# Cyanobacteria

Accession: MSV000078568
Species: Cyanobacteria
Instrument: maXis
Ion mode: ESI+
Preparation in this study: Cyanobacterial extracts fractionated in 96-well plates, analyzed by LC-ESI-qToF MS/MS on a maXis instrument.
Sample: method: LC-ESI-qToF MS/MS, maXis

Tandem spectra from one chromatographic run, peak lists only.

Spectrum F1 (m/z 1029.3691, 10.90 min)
- +++ (>33%): 961.5889, 962.5864
- ++ (8-33%): 963.5955, 964.5881, 983.4857, 985.5093, 985.5753
- + (<8%): 216.9236, 226.9480, 257.1508, 441.3033, 607.4148, 659.3745, 732.3467, 745.3436, 777.2675, 953.9891, 1027.5951

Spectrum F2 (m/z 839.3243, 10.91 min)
- +++ (>33%): 771.5003, 772.5042
- ++ (8-33%): 495.2944, 517.2779, 518.2861, 773.5076
- + (<8%): 226.9494, 259.0715, 281.0583, 321.1790, 519.2802, 702.8765, 793.4850, 795.4820, 799.4875, 800.4857, 836.5458, 837.5477

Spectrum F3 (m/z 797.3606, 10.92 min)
- +++ (>33%): 519.2932, 520.2926
- ++ (8-33%): 96.0923, 115.0394, 136.0103, 185.0409, 243.0819, 261.2189, 335.2592, 336.2635, 497.3067, 522.3499, 525.2617, 588.4644, 793.5365, 794.5673, 795.4925, 795.5574

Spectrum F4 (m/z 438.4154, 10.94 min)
- +++ (>33%): 200.1036, 214.2565, 216.2614, 217.1020, 243.1224, 287.1480, 315.1513, 317.1965, 326.8837, 334.2239, 371.1536, 396.3781, 398.2144, 399.2594, 401.2857, 420.2303, 435.2274, 436.2473

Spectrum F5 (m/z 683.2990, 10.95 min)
- +++ (>33%): 243.1193, 259.1100, 267.1565, 293.1982, 311.2883, 462.8829, 491.4143, 494.2900, 513.2296, 565.3466, 599.2321, 613.3388, 617.4996, 618.4956, 639.5031, 650.4269, 679.4045, 680.4058

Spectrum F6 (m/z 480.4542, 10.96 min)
- +++ (>33%): 441.2952, 442.2989
- ++ (8-33%): 127.1459, 158.9610, 226.9506, 327.2107, 477.5085, 478.3132
- + (<8%): 179.1073, 242.2776, 251.0726, 413.2503, 433.2072, 442.3438, 467.7495, 474.2877, 477.2978, 478.2330

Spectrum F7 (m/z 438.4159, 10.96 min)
- +++ (>33%): 149.0334, 172.1147, 175.1351, 176.9648, 214.2527, 295.0473, 308.1362, 311.0246, 311.9552, 315.1638, 337.1617, 352.8050, 371.1645, 376.1300, 395.9734, 436.2466, 436.3381, 436.3686

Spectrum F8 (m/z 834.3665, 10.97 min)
- +++ (>33%): 273.2193, 518.2881
- ++ (8-33%): 123.1173, 149.1319, 161.1276, 163.1451, 177.1280, 199.1444, 226.9502, 255.2088, 274.2245, 297.2182, 436.2818, 492.3066, 544.2994, 548.2979, 771.4953, 817.5292

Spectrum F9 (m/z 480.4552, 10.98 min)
- +++ (>33%): 441.2946
- ++ (8-33%): 123.1198, 226.9569, 242.2868, 256.2911, 281.1211, 343.1222, 413.2561, 419.2196, 423.2462, 442.3018, 450.2391, 474.8089, 477.1991, 477.2300, 477.2609, 477.3071, 478.5172

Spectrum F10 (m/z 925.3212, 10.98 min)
- +++ (>33%): 856.5104
- ++ (8-33%): 857.5130, 858.5149
- + (<8%): 167.0418, 301.1356, 375.3132, 436.2892, 447.2480, 504.5042, 508.5782, 540.2757, 814.5751, 857.3199, 858.1142, 859.5267, 886.5362, 920.5610, 921.9943

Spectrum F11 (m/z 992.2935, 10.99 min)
- +++ (>33%): 856.5095, 857.5144
- ++ (8-33%): 570.4301, 858.5171, 987.6227, 988.6011
- + (<8%): 162.1279, 188.1507, 270.2847, 337.1369, 362.9312, 455.3156, 551.3640, 574.5197, 623.2182, 858.6196, 989.6476, 990.6254

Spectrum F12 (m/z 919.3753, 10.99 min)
- +++ (>33%): 856.5103, 857.5104
- ++ (8-33%): 369.0829, 441.2951, 503.2374, 531.2278, 532.2363, 590.4486, 591.2559, 592.2614, 639.2626, 640.2925, 659.2933, 677.2953, 869.5224, 915.6378, 916.5526, 917.5609

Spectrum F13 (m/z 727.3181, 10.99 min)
- +++ (>33%): 119.0821, 165.0444, 234.1839, 253.1299, 266.1689, 305.1786, 369.0141, 376.2582, 419.2359, 443.3456, 449.2348, 458.2585, 466.5078, 477.2531, 539.2737, 657.3676, 685.4427, 724.5121

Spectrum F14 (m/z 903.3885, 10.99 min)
- +++ (>33%): 857.5145, 858.5160
- ++ (8-33%): 441.2867, 481.5386, 591.2589, 772.4885, 853.5262, 859.5208, 860.5276, 885.5460, 886.5620
- + (<8%): 480.5528, 546.7296, 808.5371, 887.5670, 899.6023, 900.5290, 901.5463

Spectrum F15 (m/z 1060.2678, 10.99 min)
- +++ (>33%): 226.9495
- ++ (8-33%): 158.9613, 227.9482, 447.9102, 522.5982, 635.9043, 855.8582, 856.5129, 857.5164, 1058.7474
- + (<8%): 153.1229, 159.9692, 229.1113, 457.3262, 507.3192, 798.5068, 988.5950, 1032.7863

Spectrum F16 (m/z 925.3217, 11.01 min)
- +++ (>33%): 856.5130, 857.5153
- ++ (8-33%): 858.5118, 921.9956
- + (<8%): 226.9455, 508.5781, 509.5861, 540.2624, 540.2966, 791.0028, 859.5267, 860.5400, 920.5863, 921.5461, 922.5783, 922.6888, 923.6671

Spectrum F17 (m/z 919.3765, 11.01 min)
- +++ (>33%): 856.5095
- ++ (8-33%): 367.2243, 531.2463, 532.2570, 541.2806, 591.2574, 592.2645, 639.2791, 640.2131, 660.2842, 677.2873, 832.5518, 852.5450, 857.5157, 883.5328, 914.6104, 915.5543, 917.5668

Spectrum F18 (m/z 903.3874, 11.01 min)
- +++ (>33%): 858.5144
- ++ (8-33%): 226.9495, 349.1979, 480.5510, 541.2767, 555.3156, 857.5176, 859.5232, 860.5243, 885.5511, 886.5699, 899.5928, 901.5753
- + (<8%): 297.1715, 407.2117, 486.9223, 522.5989, 900.6399

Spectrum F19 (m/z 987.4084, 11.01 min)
- +++ (>33%): 856.5073, 857.5167
- ++ (8-33%): 136.0776, 226.9510, 315.1452, 451.2497, 455.2627, 456.3117, 500.8202, 540.2630, 560.4946, 685.3789, 686.3689, 687.3831, 858.5417, 860.5709, 873.9654, 915.5915

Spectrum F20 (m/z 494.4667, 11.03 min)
- +++ (>33%): 226.9533, 455.3130
- ++ (8-33%): 209.0424, 278.1496, 362.9207, 424.2865, 425.1313, 427.2732, 453.3221, 455.1147, 456.3097, 491.2951, 491.3474, 491.3835, 492.5430
- + (<8%): 127.1439, 336.1839, 491.1939

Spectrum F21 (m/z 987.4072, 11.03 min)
- +++ (>33%): 226.9487, 455.3092, 686.3668, 856.5118, 857.5076
- ++ (8-33%): 147.1160, 242.9239, 264.9301, 286.3024, 294.9522, 339.2766, 431.9236, 535.2932, 685.3760, 705.3441, 737.1514, 793.2466, 799.5245

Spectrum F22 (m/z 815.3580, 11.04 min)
- +++ (>33%): 138.1369, 151.1227, 158.1019, 166.9312, 226.9527, 251.0920, 394.2972, 471.2686, 514.9261, 523.5924, 527.2945, 540.3120, 658.5413, 745.4239, 751.5283, 811.5649, 813.4917, 813.6476

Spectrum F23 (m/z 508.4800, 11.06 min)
- +++ (>33%): 127.0320, 155.1786, 254.2872, 269.3014, 283.3110, 304.8351, 304.9751, 389.8497, 403.3619, 437.2234, 438.2403, 439.2477, 441.2991, 466.7534, 493.3316, 505.2247, 506.5650, 506.6973

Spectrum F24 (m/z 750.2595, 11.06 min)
- +++ (>33%): 709.3794, 710.3806, 711.3776
- ++ (8-33%): 693.3430, 712.3816, 713.3873
- + (<8%): 145.0169, 158.9616, 233.1198, 551.3134, 683.4366, 684.4305, 695.3798, 697.3458, 746.8412, 747.5220, 748.2366, 748.5095

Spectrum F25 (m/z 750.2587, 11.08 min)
- +++ (>33%): 709.3821, 710.3870, 711.3805
- ++ (8-33%): 653.3129, 712.3815
- + (<8%): 141.0526, 226.9476, 231.0892, 276.2459, 359.1707, 447.8964, 573.3635, 591.5344, 655.3208, 693.3509, 695.3383, 709.4977, 747.5473

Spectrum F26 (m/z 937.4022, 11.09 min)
- +++ (>33%): 522.5962, 523.6024
- ++ (8-33%): 335.2593, 365.1324, 455.3187, 508.5832, 509.5809, 566.8878, 615.1352, 616.2313, 659.3525, 660.3649, 681.3317, 798.0601, 798.5289, 896.4506, 934.6135, 935.5754

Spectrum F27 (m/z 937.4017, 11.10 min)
- +++ (>33%): 522.5933
- ++ (8-33%): 226.9549, 362.9237, 455.3094, 456.3116, 508.5837, 509.5807, 523.5952, 659.3517, 661.3603, 681.3395, 682.3441, 775.5407, 798.5258, 799.5121, 896.4481, 898.4660, 934.5777

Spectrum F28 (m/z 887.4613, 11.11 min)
- +++ (>33%): 455.3129
- ++ (8-33%): 226.9483, 456.3130, 570.2735, 755.4304, 817.5433, 823.5373, 883.5468, 884.5085, 884.5785, 885.3251, 885.5714
- + (<8%): 294.9339, 437.2834, 519.2961, 549.3385, 792.7600, 846.8307

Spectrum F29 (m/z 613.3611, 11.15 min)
- +++ (>33%): 285.2198, 311.2546
- ++ (8-33%): 95.0804, 131.0914, 135.1202, 159.1133, 175.1453, 192.1536, 255.2314, 270.9834, 312.2625, 450.3313, 477.3567, 595.4766, 611.3104, 611.3550, 611.4211, 611.6527

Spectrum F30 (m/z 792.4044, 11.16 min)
- +++ (>33%): 311.2545, 495.2890, 543.2911
- ++ (8-33%): 312.2573, 473.3095, 495.3526, 496.2934, 635.4612
- + (<8%): 121.1042, 125.1013, 163.1198, 203.0487, 219.2073, 237.2151, 259.0778, 595.4755, 613.4890, 727.4545

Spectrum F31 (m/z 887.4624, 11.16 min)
- +++ (>33%): 455.3106
- ++ (8-33%): 456.3152, 472.2988, 798.5160, 883.5422, 883.5984, 884.5024, 884.6408, 885.5614
- + (<8%): 304.0669, 373.1417, 456.3771, 519.3735, 594.2382, 611.2574, 618.3588, 815.5180, 885.5237

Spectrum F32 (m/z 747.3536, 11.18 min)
- +++ (>33%): 709.3749, 711.3748
- ++ (8-33%): 97.0324, 331.2364, 462.4287, 463.3063, 477.3000, 493.2734, 494.2727, 495.2871, 496.2961, 609.5579, 710.3784, 745.3703, 745.4781, 745.5286, 745.5739, 745.8236

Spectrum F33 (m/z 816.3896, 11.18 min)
- +++ (>33%): 540.3068, 747.4957, 748.4997, 814.5382
- ++ (8-33%): 261.1251, 268.0887, 302.0991, 303.0440, 362.9287, 385.1598, 385.2326, 386.2423, 522.5864, 531.1892, 741.5056, 749.4966, 812.5660, 813.5787

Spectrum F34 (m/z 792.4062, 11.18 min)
- +++ (>33%): 311.2564, 495.2906, 543.2901
- ++ (8-33%): 132.0888, 237.2147, 312.2591, 360.2653, 369.2581, 517.2729, 522.6053, 544.2870, 613.4951, 727.4629, 766.8157
- + (<8%): 109.1013, 159.1150, 211.1479, 521.3138

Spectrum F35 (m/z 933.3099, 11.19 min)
- +++ (>33%): 797.5109
- ++ (8-33%): 362.9155, 376.3386, 430.9145, 455.3088, 456.3203, 485.2709, 495.2916, 496.5609, 551.2628, 563.2471, 798.5132, 799.5169, 800.5175, 897.4568, 898.4698, 929.5382, 931.5471

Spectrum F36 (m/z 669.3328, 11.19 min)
- +++ (>33%): 136.1165, 173.1475, 232.0842, 239.0870, 311.2900, 436.9453, 469.9039, 515.3859, 562.4871, 568.1454, 635.3663, 645.4877, 649.7361, 667.0439, 667.3978
- ++ (8-33%): 457.1934, 488.3045, 667.1261

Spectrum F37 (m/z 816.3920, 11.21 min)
- +++ (>33%): 268.0966, 747.4972, 748.5028, 813.6503, 814.5395, 814.6317
- ++ (8-33%): 150.1266, 247.1322, 292.1877, 393.2041, 455.3055, 457.8162, 493.2770, 497.3281, 542.3198, 553.7032, 751.4730, 786.0294

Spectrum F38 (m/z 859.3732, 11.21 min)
- +++ (>33%): 226.9487, 438.4991, 441.2959, 797.5158, 856.5092
- ++ (8-33%): 165.0855, 194.1230, 389.2919, 439.5038, 442.3034, 480.5500, 494.5608, 509.2399, 540.3331, 583.9016, 727.4683, 798.4937, 857.5292

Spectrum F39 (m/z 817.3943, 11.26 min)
- +++ (>33%): 814.5405, 815.5158
- ++ (8-33%): 207.0312, 268.0969, 320.8661, 337.1452, 385.2454, 445.2888, 494.5651, 536.6018, 541.3123, 683.4197, 747.4943, 748.5129, 797.9186, 813.5884, 813.7228, 814.6497

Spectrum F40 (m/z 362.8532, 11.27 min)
- +++ (>33%): 158.9633, 226.9507
- ++ (8-33%): 222.1535, 225.0217, 227.9545, 247.1946, 324.1521, 347.3111, 360.3638, 361.1122, 361.2379, 361.3054
- + (<8%): 90.9738, 199.0020, 294.6792, 360.1573, 361.0461, 361.2045

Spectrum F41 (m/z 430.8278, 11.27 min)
- +++ (>33%): 226.9497
- ++ (8-33%): 141.1609, 149.0217, 158.9656, 177.1109, 254.1600, 275.1019, 415.2476, 428.2431, 428.2824, 428.4160, 429.1714, 429.2339, 429.2702, 429.3170
- + (<8%): 184.8925, 221.1345, 227.0920

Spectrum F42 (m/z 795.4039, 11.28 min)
- +++ (>33%): 127.0566, 145.0503, 362.9265, 388.8599, 495.2936, 497.2324, 497.3041, 498.3156, 521.3052, 522.5992, 539.3207, 543.3008, 727.4559, 793.5525
- ++ (8-33%): 158.9639, 252.8641, 337.2285, 363.2803

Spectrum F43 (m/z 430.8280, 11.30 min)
- +++ (>33%): 226.9496
- ++ (8-33%): 158.9608, 227.9532, 309.1328, 362.9351, 428.2891, 429.1685, 429.2544, 429.2815, 429.3191
- + (<8%): 127.1429, 133.0833, 295.9369, 296.8755, 345.2813, 347.1621, 362.1843, 392.3986

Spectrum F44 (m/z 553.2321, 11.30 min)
- +++ (>33%): 497.2768, 550.6281, 551.3515
- ++ (8-33%): 202.1126, 228.1332, 265.9543, 265.9770, 271.2437, 441.2240, 442.2111, 498.2772, 499.2815, 516.3217, 551.0316, 551.6253
- + (<8%): 171.0593, 348.9737, 550.4113

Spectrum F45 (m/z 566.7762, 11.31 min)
- +++ (>33%): 158.9597, 226.9473, 362.9211, 430.9089
- ++ (8-33%): 133.0833, 227.9499, 242.2790, 281.1474, 294.9366, 296.3273, 335.3413, 345.3478, 431.9066, 509.3508, 510.5524, 521.5025, 564.3584, 564.4861

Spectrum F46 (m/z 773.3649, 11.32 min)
- +++ (>33%): 495.2903, 519.2891, 771.4847
- ++ (8-33%): 226.9467, 294.9359, 311.2587, 362.9182, 378.2096, 430.9091, 494.5640, 496.2969, 498.8965, 499.9030, 634.8655, 769.6494, 770.5497
- + (<8%): 497.2846, 520.2946

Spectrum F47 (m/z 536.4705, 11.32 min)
- +++ (>33%): 284.2926, 297.8399, 421.7286, 533.3649, 533.4439, 534.3746
- ++ (8-33%): 196.9886, 226.9462, 265.9655, 269.8562, 314.2266, 336.9133, 337.1367, 363.1850, 449.7491, 453.7903, 488.2039, 493.5558

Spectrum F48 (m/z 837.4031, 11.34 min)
- +++ (>33%): 773.5145, 774.5164
- ++ (8-33%): 226.9513, 425.1721, 495.2859, 496.3004, 519.2932, 566.8857, 702.8550, 707.4337, 775.5090, 795.4847, 835.5322
- + (<8%): 204.1972, 291.1813, 373.0305, 668.4586, 834.5391

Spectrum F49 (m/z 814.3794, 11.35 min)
- +++ (>33%): 268.0963, 540.3125, 541.3162
- ++ (8-33%): 136.1146, 226.9482, 267.1537, 269.0954, 309.1335, 385.1805, 494.5628, 522.5950, 532.4664, 542.3196, 748.5044, 811.5363, 812.5029, 812.5648, 812.7891

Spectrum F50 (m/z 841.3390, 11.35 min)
- +++ (>33%): 773.5175, 774.5180
- ++ (8-33%): 495.2927, 775.5198
- + (<8%): 226.9488, 294.9390, 496.2889, 519.2983, 520.2863, 522.5922, 559.2861, 566.8809, 595.3670, 679.4345, 702.8726, 795.4926, 837.5745, 837.6283

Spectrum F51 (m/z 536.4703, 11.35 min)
- +++ (>33%): 199.0891, 265.9619, 282.3162, 284.2897, 403.9614, 533.3725, 534.3658
- ++ (8-33%): 123.1133, 207.0996, 265.0990, 284.3266, 313.3108, 340.3756, 453.2042, 453.4753, 453.7722, 533.5844, 534.7371

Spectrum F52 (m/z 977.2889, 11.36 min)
- +++ (>33%): 494.5658, 773.5165, 774.5190, 795.5027
- ++ (8-33%): 149.1286, 158.9605, 438.5001, 441.2955, 442.2826, 495.2951, 495.5703, 502.4890, 559.2941, 838.8303, 931.4788, 932.4974, 933.4701, 975.7863

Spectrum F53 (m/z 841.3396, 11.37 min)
- +++ (>33%): 773.5194, 774.5191
- ++ (8-33%): 226.9500, 775.5171
- + (<8%): 430.9144, 495.2966, 519.2894, 520.2973, 634.8771, 776.5314, 795.4931, 796.5046, 838.5873, 839.5524

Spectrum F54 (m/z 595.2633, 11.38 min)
- +++ (>33%): 173.0804, 241.1975, 267.3041, 268.3005, 282.3178, 336.9228, 349.1837, 362.9318, 383.2315, 388.9946, 441.2843, 488.6679, 525.2887, 526.2917, 529.3183, 564.5782, 592.3856, 593.3823

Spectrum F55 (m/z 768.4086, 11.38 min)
- +++ (>33%): 226.9482, 495.2906, 519.2919
- ++ (8-33%): 127.0323, 158.9647, 243.0832, 261.2209, 311.2585, 335.2593, 337.2857, 362.9290, 363.2577, 430.9114, 498.9078, 520.2979, 571.4722, 589.4809, 765.5355

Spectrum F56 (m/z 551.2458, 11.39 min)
- +++ (>33%): 158.9670, 173.0490, 181.0818, 204.9951, 262.2209, 273.2150, 405.1392, 413.2295, 425.2069, 429.3282, 441.3512, 464.3075, 464.5605, 481.2647, 505.3244, 543.8834, 548.3406, 549.3376

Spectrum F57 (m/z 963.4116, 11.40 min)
- +++ (>33%): 226.9790, 522.6457, 657.4194, 919.5967, 961.9088
- ++ (8-33%): 217.1274, 269.2311, 271.2757, 285.2392, 337.2785, 391.9955, 469.3715, 473.1962, 662.3309, 721.3953, 824.6132, 926.6278, 961.6921

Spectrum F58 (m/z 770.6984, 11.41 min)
- +++ (>33%): 158.9791, 226.9749, 430.9670, 495.3451, 519.3528, 520.3518
- ++ (8-33%): 247.2452, 261.2443, 335.2945, 493.3322, 496.3527, 498.9638, 566.9526, 569.0240, 571.5474, 587.5568, 592.6009, 634.9415

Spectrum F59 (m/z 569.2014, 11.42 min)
- +++ (>33%): 158.9781, 196.8828, 226.9768, 256.9980, 345.1881, 362.9671, 369.1479, 430.9570, 567.4763, 567.6866
- ++ (8-33%): 173.0995, 201.1893, 254.3094, 431.9895, 533.4087, 536.8934, 566.6836, 567.3193

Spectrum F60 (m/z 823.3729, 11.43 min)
- +++ (>33%): 821.6625
- ++ (8-33%): 119.1022, 167.0506, 305.1718, 339.3164, 373.2733, 399.2495, 432.3288, 517.3411, 518.3412, 519.3474, 521.3644, 522.3565, 547.3763, 548.4311, 751.4269, 806.6088, 819.6506

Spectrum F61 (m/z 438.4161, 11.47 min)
- +++ (>33%): 214.2534, 242.2830, 283.2509, 299.8152, 302.8929, 315.1770, 322.1746, 356.1295, 371.0013, 371.1588, 396.1930, 403.3582, 409.8944, 424.3368, 434.0943, 435.2929, 436.2358, 436.2860

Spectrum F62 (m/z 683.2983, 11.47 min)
- +++ (>33%): 150.1213, 204.1637, 226.9484, 268.3033, 343.0124, 410.8578, 413.2975, 417.2388, 447.9041, 448.0851, 495.2607, 610.9219, 613.3408, 639.3525, 654.0775, 665.9832, 681.4046, 681.5792

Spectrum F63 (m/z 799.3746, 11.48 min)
- +++ (>33%): 158.9667, 226.9472, 519.2915, 520.3107, 521.3055, 522.3231, 729.4587, 797.5067
- ++ (8-33%): 152.9312, 362.9254, 523.5967, 539.3211, 727.4572, 727.5038, 795.5555, 796.0364, 796.5731, 797.1751

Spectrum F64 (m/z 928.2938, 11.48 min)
- +++ (>33%): 494.5630, 495.5696
- ++ (8-33%): 173.0278, 226.9589, 270.3115, 452.4773, 488.0822, 496.5669, 508.5745, 509.5923, 587.0316, 646.2455, 793.5504, 886.4927, 890.5507, 924.5308, 925.5476, 925.6708

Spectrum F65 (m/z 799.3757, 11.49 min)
- +++ (>33%): 519.2904, 521.3048, 522.3103, 545.3409
- ++ (8-33%): 261.2228, 264.2319, 320.8618, 339.2860, 430.9413, 449.3542, 494.5927, 499.3192, 520.2983, 594.8488, 663.8544, 728.4951, 795.4701, 797.6822

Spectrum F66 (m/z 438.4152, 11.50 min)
- +++ (>33%): 166.9754, 214.2467, 217.1116, 218.9273, 231.1374, 233.1171, 239.1499, 253.1275, 273.0996, 275.1190, 316.1601, 316.3158, 373.1625, 395.2275, 433.9951, 436.2267, 436.3089, 436.3411

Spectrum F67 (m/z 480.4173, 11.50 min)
- +++ (>33%): 102.0939, 228.2289, 256.2608, 257.2650, 441.2985, 477.1545
- ++ (8-33%): 131.0396, 133.0930, 149.0232, 160.1355, 247.7273, 270.2823, 284.3204, 435.7254, 477.3141, 477.4023, 478.3145, 478.5072

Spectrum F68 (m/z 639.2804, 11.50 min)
- +++ (>33%): 226.9477, 245.1784, 255.2308, 283.2603, 315.1773, 356.3551, 569.3111, 637.4088
- ++ (8-33%): 99.0247, 142.9375, 256.2299, 295.9485, 311.2894, 315.1349, 413.2533, 501.9792, 514.4583, 559.4736

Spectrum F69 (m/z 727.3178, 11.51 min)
- +++ (>33%): 177.0954, 193.0796, 199.1007, 226.9516, 252.8673, 278.2833, 294.9293, 321.8677, 375.1664, 431.8588, 522.6050, 592.8171, 661.4777, 685.4364, 686.4376, 687.4302, 699.0165, 707.4804

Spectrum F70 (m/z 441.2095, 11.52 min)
- +++ (>33%): 438.5030, 439.5058
- ++ (8-33%): 399.2456, 438.2429
- + (<8%): 173.1537, 200.1045, 235.2091, 257.0876, 270.2498, 315.1543, 371.1611, 372.1682, 376.2712, 398.2955, 401.3186, 429.9467, 439.2379, 439.3284

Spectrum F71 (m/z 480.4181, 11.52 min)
- +++ (>33%): 226.1222, 228.2311, 256.2605, 441.2971, 480.4114
- ++ (8-33%): 130.1211, 152.9438, 186.1859, 211.0706, 240.2620, 243.9432, 335.2009, 349.1130, 354.3732, 369.3863, 461.3152, 465.3755, 478.2727

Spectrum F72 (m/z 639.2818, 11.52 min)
- +++ (>33%): 105.0724, 158.9644, 160.9601, 215.0884, 223.0449, 227.9601, 299.1992, 302.9903, 339.2972, 362.9079, 379.2452, 569.3064, 570.3167, 635.4401, 636.3882, 637.3943, 637.4446, 637.6203

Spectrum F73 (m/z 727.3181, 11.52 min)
- +++ (>33%): 185.1340, 189.1380, 226.9458, 268.2972, 277.0787, 277.1031, 315.1881, 551.4688, 642.8853, 658.4929, 665.5222, 685.4331, 686.4465, 704.9639, 723.5414, 724.6567, 725.3788, 725.4324

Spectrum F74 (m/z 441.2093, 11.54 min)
- +++ (>33%): 438.5017, 439.5040
- ++ (8-33%): 438.2413, 439.2398
- + (<8%): 201.0677, 276.1127, 286.3042, 303.1938, 313.0853, 370.2270, 373.6615, 438.7868, 439.3390
